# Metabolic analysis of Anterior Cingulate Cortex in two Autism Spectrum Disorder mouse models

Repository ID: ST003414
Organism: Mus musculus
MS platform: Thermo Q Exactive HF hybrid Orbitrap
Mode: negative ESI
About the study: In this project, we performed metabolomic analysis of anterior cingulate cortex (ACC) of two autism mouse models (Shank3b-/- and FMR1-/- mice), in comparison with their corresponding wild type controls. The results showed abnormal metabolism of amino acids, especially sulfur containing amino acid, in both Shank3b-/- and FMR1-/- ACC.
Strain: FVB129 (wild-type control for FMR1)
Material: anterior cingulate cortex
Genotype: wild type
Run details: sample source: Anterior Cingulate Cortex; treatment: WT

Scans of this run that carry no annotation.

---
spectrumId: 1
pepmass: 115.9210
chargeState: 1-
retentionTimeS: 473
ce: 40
peaks:
- [99.9260, 421]
- [100.9262, 13]
- [115.9209, 1000]

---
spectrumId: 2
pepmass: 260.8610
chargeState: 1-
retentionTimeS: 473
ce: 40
peaks:
- [79.9247, 176]
- [130.0172, 488]
- [131.0149, 295]
- [142.9252, 1000]
- [218.2423, 235]
- [242.8493, 340]
- [260.8608, 531]

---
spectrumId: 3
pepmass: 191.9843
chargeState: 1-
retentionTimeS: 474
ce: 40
peaks:
- [59.0140, 1000]
- [107.9263, 49]
- [132.8684, 22]
- [154.1669, 20]

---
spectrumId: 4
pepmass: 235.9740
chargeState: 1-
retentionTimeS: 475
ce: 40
peaks:
- [59.0140, 1000]
- [60.0174, 18]
- [191.9845, 80]
- [208.9509, 31]
- [235.9739, 47]

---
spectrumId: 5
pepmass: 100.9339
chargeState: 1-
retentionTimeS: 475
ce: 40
peaks:
- [80.9646, 48]
- [100.9339, 1000]

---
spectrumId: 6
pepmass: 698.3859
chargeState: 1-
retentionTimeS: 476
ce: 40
peaks:
- [51.4000, 805]
- [85.6153, 867]
- [164.5610, 913]
- [167.3276, 913]
- [171.4689, 806]
- [205.8011, 771]
- [302.3050, 1000]

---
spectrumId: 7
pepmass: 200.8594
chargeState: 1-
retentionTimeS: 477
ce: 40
peaks:
- [59.0140, 144]
- [99.9260, 1000]
- [100.9262, 34]
- [200.8596, 718]

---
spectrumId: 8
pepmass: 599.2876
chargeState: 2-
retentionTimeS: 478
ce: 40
peaks:
- [93.2243, 510]
- [101.1475, 623]
- [128.0357, 881]
- [163.9918, 524]
- [178.3309, 483]
- [306.7419, 575]
- [421.0551, 514]
- [577.2723, 827]
- [599.2862, 1000]
- [884.9883, 484]

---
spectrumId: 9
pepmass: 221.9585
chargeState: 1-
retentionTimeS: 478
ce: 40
peaks:
- [50.0857, 133]
- [57.1424, 125]
- [57.1454, 164]
- [59.0140, 1000]
- [119.5390, 132]
- [120.5930, 144]
- [177.9680, 567]

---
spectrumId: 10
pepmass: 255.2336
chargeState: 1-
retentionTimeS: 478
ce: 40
peaks:
- [255.1675, 12]
- [255.2336, 1000]

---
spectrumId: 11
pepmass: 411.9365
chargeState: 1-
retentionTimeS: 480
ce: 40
peaks:
- [59.0139, 1000]
- [64.3841, 283]
- [69.3508, 267]
- [94.5805, 299]
- [148.3883, 289]
- [302.2874, 378]

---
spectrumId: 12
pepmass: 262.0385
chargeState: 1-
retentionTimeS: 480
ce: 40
peaks:
- [97.0761, 268]
- [109.9540, 221]
- [130.0180, 995]
- [131.0142, 1000]
- [142.0824, 259]
- [142.9255, 350]
- [143.9266, 384]
- [157.1180, 240]
- [169.1374, 257]
- [243.8500, 248]
- [262.0397, 521]
